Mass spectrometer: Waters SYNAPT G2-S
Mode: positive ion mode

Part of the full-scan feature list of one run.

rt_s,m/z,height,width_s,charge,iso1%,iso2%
759,281.1856,4.7e2,40,-,-,-
759,285.0015,4.5e2,57,-,-,-
759,328.2077,4.2e2,40,-,-,-
759,178.0038,3.6e2,20,-,-,-
759,249.1960,3.6e2,52,-,-,-
763,688.1963,1.6e3,137,-,-,-
763,601.3322,1.0e3,37,1,31,-
763,181.1333,3.9e2,90,-,-,-
763,209.2018,3.8e2,25,-,-,-
763,273.1671,3.6e2,53,-,-,-
763,126.0920,3.1e2,45,-,-,-
768,251.0438,5.8e2,126,-,-,-
768,237.1593,5.4e2,93,-,-,-
768,280.0967,5.3e2,61,-,-,-
768,187.1451,4.9e2,105,-,-,-
768,836.2539,4.8e2,33,-,-,-
768,512.2540,4.1e2,85,-,-,-
768,234.1850,3.4e2,65,-,-,-
768,223.0624,3.3e2,24,-,-,-
768,293.1698,3.3e2,65,-,-,-
768,145.1003,2.9e2,37,-,-,-
768,183.1178,2.8e2,44,-,-,-
768,198.0893,2.2e2,20,-,-,-
771,210.0889,1.6e3,35,-,-,-
771,308.1849,1.4e3,133,-,-,-
771,158.9514,9.2e2,37,-,-,-
771,399.1439,7.5e2,20,-,-,-
771,195.1132,6.1e2,65,-,-,-
771,194.1390,5.5e2,32,-,-,-
771,217.1045,5.0e2,85,-,-,-
771,292.1915,4.1e2,37,-,-,-
771,173.1299,4.0e2,24,-,-,-
771,327.0762,3.2e2,28,-,-,-
776,762.2071,1.7e3,57,-,-,-
776,206.0554,1.6e3,12,-,-,-
776,375.0965,1.1e3,133,-,-,-
776,250.0935,9.3e2,28,-,-,-
776,146.9820,8.5e2,28,-,-,-
776,328.6936,7.4e2,15,-,-,-
776,477.2985,4.7e2,118,-,-,-
776,750.5200,3.9e2,44,-,-,-
776,813.6767,2.9e2,40,-,-,-
776,174.0896,2.8e2,44,-,-,-
779,837.2235,7.2e2,24,-,-,-
779,419.0491,4.6e2,32,-,-,-
779,180.1019,4.5e2,40,-,-,-
779,550.3400,3.4e2,24,-,-,-
779,693.1726,3.0e2,23,-,-,-
779,109.0766,2.5e2,57,-,-,-
783,283.0130,6.5e2,17,-,-,-
783,280.1904,6.4e2,41,-,-,-
783,299.0238,5.6e2,25,-,-,-
783,149.0612,4.3e2,33,-,-,-
783,231.2509,4.1e2,142,-,-,-
783,325.2120,4.1e2,37,-,-,-
783,175.1335,4.0e2,65,-,-,-
783,182.1169,3.2e2,57,-,-,-
783,164.0921,3.2e2,65,-,-,-
783,224.1651,3.1e2,65,-,-,-
783,424.3581,2.7e2,37,-,-,-
783,209.9149,2.5e2,25,-,-,-
788,787.6625,6.1e2,85,-,-,-
788,176.1067,5.4e2,68,-,-,-
788,125.0603,5.2e2,113,-,-,-
788,290.1737,4.2e2,35,-,-,-
788,356.9898,4.1e2,45,-,-,-
788,125.1105,3.9e2,32,-,-,-
788,764.2137,3.4e2,28,-,-,-
791,417.0358,7.5e2,23,-,-,-
791,182.9881,6.0e2,68,-,-,-
791,221.0840,5.2e2,40,-,-,-
791,322.2121,5.2e2,121,-,-,-
791,799.2402,4.4e2,126,-,-,-
791,363.3102,4.0e2,81,-,-,-
791,520.3302,3.1e2,88,-,-,-
791,367.0644,3.0e2,53,-,-,-
796,144.1021,7.2e2,25,-,-,-
796,212.2360,5.7e2,44,-,-,-
796,219.1869,4.5e2,97,-,-,-
796,254.1395,4.0e2,25,-,-,-
796,222.1702,4.0e2,57,-,-,-
796,446.1353,3.6e2,37,-,-,-
796,295.1869,3.5e2,48,-,-,-
799,416.0355,4.8e2,77,-,-,-
799,170.1372,3.9e2,121,-,-,-
799,722.5190,3.8e2,45,-,-,-
799,164.1287,3.4e2,33,-,-,-
799,441.2953,3.1e2,23,-,-,-
799,233.1642,2.9e2,40,-,-,-
804,157.9619,9.3e2,170,-,-,-
804,210.1587,6.7e2,61,-,-,-
804,371.1004,4.5e2,120,-,-,-
804,170.1305,3.3e2,97,-,-,-
804,489.2872,3.0e2,28,-,-,-
804,801.2449,3.0e2,48,-,-,-
808,216.9282,7.9e2,210,-,-,-
808,445.2616,6.4e2,153,-,-,-
808,403.0700,4.6e2,138,-,-,-
808,361.0226,4.2e2,57,-,-,-
808,172.9742,4.1e2,45,-,-,-
808,103.0396,4.1e2,33,-,-,-
808,210.1113,3.5e2,20,-,-,-
808,489.0533,3.1e2,37,-,-,-
811,308.1833,1.0e3,57,-,-,-
811,400.0356,5.4e2,158,-,-,-
811,407.3361,4.8e2,65,-,-,-
811,506.3142,4.0e2,37,-,-,-
811,103.0758,3.2e2,77,-,-,-
811,246.0260,3.0e2,40,-,-,-
811,177.1277,2.9e2,48,-,-,-
811,212.8520,2.9e2,57,-,-,-
811,211.9131,2.4e2,37,-,-,-
816,233.9552,8.9e2,198,-,-,-
816,418.0395,4.7e2,44,-,-,-
816,556.4416,4.7e2,166,-,-,-
816,351.0892,4.5e2,52,-,-,-
816,169.9935,3.6e2,65,-,-,-
816,212.1638,3.5e2,40,-,-,-
816,306.3055,3.5e2,105,-,-,-
816,194.1367,3.3e2,37,-,-,-
816,239.1488,2.9e2,40,-,-,-
816,161.0965,2.6e2,45,-,-,-
819,307.0475,1.1e3,198,-,-,-
819,279.0109,1.0e3,121,-,-,-
819,241.2327,6.7e2,28,-,-,-
819,309.2136,5.7e2,25,-,-,-
819,122.0817,4.1e2,72,-,-,-
819,371.0633,3.9e2,77,-,-,-
819,157.0435,3.0e2,48,-,-,-
819,109.0766,2.6e2,21,-,-,-
819,723.5120,2.3e2,28,-,-,-
824,689.2071,1.7e3,17,-,-,-
824,195.0137,7.0e2,213,-,-,-
824,285.0011,5.4e2,25,-,-,-
824,204.1135,4.8e2,128,-,-,-
824,180.1021,4.7e2,48,-,-,-
824,701.4045,4.4e2,105,-,-,-
824,221.1378,3.9e2,40,-,-,-
824,760.5766,3.9e2,28,-,-,-
824,151.8618,2.9e2,32,-,-,-
828,325.1115,1.1e3,17,-,-,-
828,419.0417,7.5e2,133,-,-,-
828,401.2369,7.5e2,198,-,-,-
828,165.0886,4.2e2,33,-,-,-
828,479.0474,3.8e2,53,-,-,-
828,140.9493,3.3e2,35,-,-,-
828,192.1212,2.7e2,33,-,-,-
832,835.1048,6.3e2,15,-,-,-
832,163.0755,4.4e2,137,-,-,-
832,273.1666,3.4e2,57,-,-,-
832,154.1215,3.3e2,28,-,-,-
832,176.1280,3.1e2,40,-,-,-
836,227.1831,1.1e3,258,-,-,-
836,219.0503,9.8e2,181,-,-,-
836,294.2060,8.3e2,170,-,-,-
836,153.0910,4.7e2,141,-,-,-
836,151.0958,2.9e2,28,-,-,-
839,134.1180,1.0e3,324,-,-,-
839,265.0011,1.0e3,226,-,-,-
839,200.1281,5.9e2,266,-,-,-
839,307.2005,5.7e2,138,-,-,-
839,495.0228,4.9e2,125,-,-,-
839,251.0393,3.7e2,40,-,-,-
839,446.1256,3.1e2,32,-,-,-
839,282.2056,3.0e2,25,-,-,-
839,236.9272,2.7e2,35,-,-,-
844,144.9826,8.5e2,170,-,-,-
844,309.1833,7.6e2,28,-,-,-
844,127.0733,6.9e2,90,-,-,-
844,287.1611,6.5e2,57,-,-,-
844,356.9861,5.8e2,108,-,-,-
844,252.1682,5.4e2,28,-,-,-
844,178.0041,5.1e2,52,-,-,-
844,384.0614,5.0e2,125,-,-,-
844,512.2543,3.5e2,48,-,-,-
844,199.9720,3.4e2,28,-,-,-
844,800.2421,2.9e2,28,-,-,-
844,349.0741,2.7e2,24,-,-,-
844,371.2218,2.7e2,25,-,-,-
844,399.2481,2.5e2,52,-,-,-
848,173.9886,1.2e3,174,-,-,-
848,265.0349,9.0e2,101,-,-,-
848,238.1815,5.6e2,72,-,-,-
848,446.1364,3.6e2,57,-,-,-
848,105.0334,3.2e2,65,-,-,-
848,170.1172,2.9e2,20,-,-,-
852,399.0346,1.6e3,153,-,-,-
852,172.1079,1.4e3,23,-,-,-
852,245.0267,1.3e3,121,-,-,-
852,154.9828,9.2e2,201,-,-,-
852,115.0870,5.6e2,28,-,-,-
852,133.0984,5.5e2,57,-,-,-
852,170.1296,4.2e2,88,-,-,-
852,385.0620,3.4e2,45,-,-,-
852,409.0603,3.3e2,48,-,-,-
852,222.9539,2.8e2,32,-,-,-
856,155.9785,1.3e3,235,-,-,-
856,209.1667,1.2e3,40,-,-,-
856,327.1980,5.0e2,48,-,-,-
856,283.0121,4.9e2,130,-,-,-
856,171.9774,4.4e2,141,-,-,-
856,254.1377,4.0e2,20,-,-,-
856,182.1172,3.1e2,25,-,-,-
856,109.1017,3.0e2,41,-,-,-
856,118.0659,2.5e2,48,-,-,-
861,116.0711,1.7e3,41,-,-,-
861,166.1076,1.5e3,258,-,-,-
861,223.0447,6.7e2,137,-,-,-
861,158.0926,6.3e2,28,-,-,-
861,240.0016,4.5e2,68,-,-,-
861,457.2688,4.4e2,110,-,-,-
861,763.2055,3.9e2,40,-,-,-
864,158.1287,1.7e3,28,-,-,-
864,359.1231,7.8e2,174,-,-,-
864,758.5657,4.9e2,17,-,-,-
864,400.9839,4.3e2,53,-,-,-
864,178.0066,3.4e2,25,-,-,-
864,838.2337,3.0e2,53,-,-,-
864,277.1911,2.9e2,33,-,-,-
868,158.9589,8.5e2,50,-,-,-
868,309.2168,8.0e2,118,-,-,-
868,612.1713,7.4e2,85,-,-,-
868,375.9999,6.2e2,100,-,-,-
868,348.3243,5.8e2,105,-,-,-
868,139.9515,3.9e2,113,-,-,-
868,311.2028,3.0e2,33,-,-,-
872,193.1317,8.3e2,45,-,-,-
872,229.1550,8.2e2,28,-,-,-
872,317.1720,5.6e2,48,-,-,-
872,332.9525,4.1e2,70,-,-,-
872,165.0880,3.3e2,28,-,-,-
872,179.0007,3.1e2,40,-,-,-
876,184.9932,1.1e3,206,-,-,-
876,343.2988,6.9e2,77,-,-,-
876,358.3054,5.2e2,57,-,-,-
876,258.9162,5.2e2,60,-,-,-
876,225.1457,3.9e2,68,-,-,-
876,196.8786,3.7e2,28,-,-,-
876,521.0963,3.5e2,24,-,-,-
876,119.0872,3.4e2,25,-,-,-
876,324.3236,3.1e2,28,-,-,-
876,263.1749,3.0e2,40,-,-,-
881,240.9647,1.4e3,198,-,-,-
881,296.1697,1.2e3,108,-,-,-
881,404.1715,6.8e2,28,-,-,-
881,267.1599,6.1e2,32,-,-,-
881,283.1708,4.4e2,37,-,-,-
881,367.0626,3.8e2,33,-,-,-
881,506.2781,3.3e2,44,-,-,-
881,427.3902,3.1e2,33,-,-,-
881,164.9847,3.0e2,57,-,-,-
884,228.0896,1.1e3,60,-,-,-
884,687.2099,8.6e2,35,-,-,-
884,357.2125,6.2e2,105,-,-,-
884,171.0537,5.9e2,32,-,-,-
884,163.9891,4.3e2,134,-,-,-
884,141.9667,4.1e2,40,-,-,-
884,361.0235,4.0e2,48,-,-,-
884,351.1763,2.5e2,28,-,-,-
889,779.6094,9.9e2,32,-,-,-
889,605.8068,9.4e2,17,-,-,-
889,251.0445,5.4e2,57,-,-,-
889,178.1442,5.3e2,28,-,-,-
889,122.9569,5.2e2,117,-,-,-
889,199.9735,3.8e2,37,-,-,-
889,125.0601,3.4e2,88,-,-,-
889,169.0973,3.3e2,40,-,-,-
889,441.2922,2.7e2,32,-,-,-
892,174.9723,5.5e2,101,-,-,-
892,180.1019,4.9e2,40,-,-,-
892,239.1495,4.6e2,61,-,-,-
892,358.3080,4.0e2,20,-,-,-
892,191.0197,3.7e2,45,-,-,-
896,184.0736,8.7e2,20,-,-,-
896,468.3869,6.4e2,73,-,-,-
896,182.1903,5.1e2,52,-,-,-
896,104.1071,3.0e2,45,-,-,-
901,143.0142,1.2e3,52,-,-,-
901,299.0196,1.2e3,161,-,-,-
901,181.9988,4.8e2,213,-,-,-
901,240.0033,4.6e2,32,-,-,-
901,125.0960,3.2e2,53,-,-,-
901,172.9753,2.9e2,32,-,-,-
901,154.1229,2.7e2,25,-,-,-
901,399.2481,2.7e2,28,-,-,-
904,194.1178,9.0e2,73,-,-,-
904,356.9882,7.5e2,73,-,-,-
904,194.8880,5.4e2,41,-,-,-
904,348.3263,5.1e2,57,-,-,-
904,479.0481,4.5e2,48,-,-,-
904,308.0476,3.9e2,52,-,-,-
904,212.9866,3.6e2,41,-,-,-
904,286.3096,3.2e2,33,-,-,-
909,383.0610,1.5e3,193,-,-,-
909,298.0229,1.1e3,52,-,-,-
909,220.9904,7.2e2,113,-,-,-
909,307.2032,5.7e2,33,-,-,-
909,199.1328,4.6e2,25,-,-,-
909,369.3852,4.6e2,32,-,-,-
909,376.9972,4.6e2,40,-,-,-
912,103.9561,1.3e3,303,-,-,-
912,189.1346,1.2e3,28,-,-,-
912,316.9782,8.5e2,57,-,-,-
912,198.9182,6.1e2,153,-,-,-
912,351.0936,4.8e2,40,-,-,-
912,152.0698,2.5e2,28,-,-,-
917,210.1568,9.1e2,210,-,-,-
917,254.9753,4.5e2,40,-,-,-
917,760.5761,4.4e2,61,-,-,-
917,176.1071,4.1e2,85,-,-,-
917,311.2035,4.0e2,40,-,-,-
917,247.0638,3.2e2,33,-,-,-
921,105.9544,7.6e2,118,-,-,-
921,614.1728,5.4e2,52,-,-,-
921,175.1326,5.1e2,88,-,-,-
921,459.4724,5.0e2,48,-,-,-
921,407.3354,4.2e2,64,-,-,-
921,253.1435,4.0e2,32,-,-,-
924,359.1264,5.0e2,40,-,-,-
924,153.0912,4.2e2,72,-,-,-
924,225.1957,3.6e2,178,-,-,-
924,270.9723,3.3e2,24,-,-,-
929,418.0353,8.4e2,25,-,-,-
929,233.9142,6.7e2,90,-,-,-
929,325.2115,5.5e2,73,-,-,-
929,236.1650,4.4e2,158,-,-,-
929,181.1335,3.5e2,28,-,-,-
932,194.8866,1.2e3,65,-,-,-
932,801.2379,8.7e2,70,-,-,-
932,413.2643,7.0e2,174,-,-,-
932,181.1585,5.8e2,137,-,-,-
932,151.8618,5.0e2,48,-,-,-
937,801.6315,1.4e3,25,1,54,-
937,192.8881,1.3e3,73,-,-,-
937,761.5958,8.6e2,28,-,-,-
937,775.6134,8.5e2,12,-,-,-
937,813.6241,7.2e2,49,-,-,-
937,811.6697,5.6e2,17,-,-,-
937,505.1025,4.6e2,28,-,-,-
937,690.1969,3.9e2,41,-,-,-
937,664.4601,3.8e2,28,-,-,-
941,813.6324,1.6e3,33,1,60,-
941,780.7006,1.4e3,28,-,-,-
941,768.7122,1.2e3,32,-,-,-
941,792.7014,9.5e2,45,1,63,-
941,766.6879,9.3e2,24,-,-,-
941,286.9885,9.2e2,89,-,-,-
941,211.9135,9.0e2,60,-,-,-
941,265.0195,7.0e2,122,-,-,-
941,788.6139,6.0e2,82,-,-,-
941,839.6437,5.8e2,28,-,-,-
941,429.2437,5.2e2,21,-,-,-
941,191.0549,3.4e2,48,-,-,-
946,816.6460,1.9e3,25,-,-,-
946,827.6497,1.7e3,20,1,37,-
946,780.7075,1.4e3,40,1,54,-
946,806.7137,1.1e3,24,-,-,-
946,799.6746,1.1e3,40,-,-,-
946,773.6609,8.6e2,28,1,64,-
946,775.6240,8.1e2,37,-,-,-
946,754.6841,7.9e2,33,-,-,-
946,825.6909,7.8e2,28,-,-,-
946,269.9775,7.6e2,102,-,-,-
946,783.7140,7.4e2,20,-,-,-
946,759.6416,7.1e2,20,-,-,-
946,818.7211,5.8e2,28,-,-,-
946,509.4533,5.7e2,37,-,-,-
946,235.9131,5.6e2,80,-,-,-
946,846.6798,5.0e2,17,-,-,-
946,153.8600,4.0e2,45,-,-,-
946,577.1214,3.9e2,35,-,-,-
949,813.6909,1.5e3,20,-,-,-
949,801.6916,1.5e3,28,1,54,-
949,503.1045,1.4e3,57,-,-,-
949,209.0114,1.4e3,72,-,-,-
949,806.7240,1.2e3,25,-,-,-
949,400.9832,1.1e3,97,-,-,-
949,430.0879,1.0e3,166,-,-,-
949,816.7010,9.4e2,86,-,-,-
949,328.9625,7.7e2,142,-,-,-
949,835.7634,7.3e2,40,-,-,-
949,832.7363,7.0e2,42,-,-,-
949,839.7092,6.3e2,42,-,-,-
949,268.9965,5.4e2,106,-,-,-
949,475.0016,5.2e2,114,-,-,-
949,322.2128,4.4e2,69,-,-,-
949,122.9805,4.1e2,20,-,-,-
949,224.0619,4.1e2,28,-,-,-
953,832.6761,1.6e3,20,1,62,-
953,324.9857,1.5e3,117,-,-,-
953,523.4707,1.2e3,40,-,-,-
953,575.5000,1.2e3,175,-,-,-
953,549.4857,1.1e3,49,-,-,-
953,844.6973,8.4e2,32,-,-,-
953,751.2159,8.4e2,40,-,-,-
953,601.5172,8.1e2,62,-,-,-
953,788.6832,6.6e2,32,-,-,-
953,814.6822,5.8e2,40,-,-,-
953,373.0605,4.3e2,114,-,-,-
957,827.7053,1.4e3,33,1,49,-
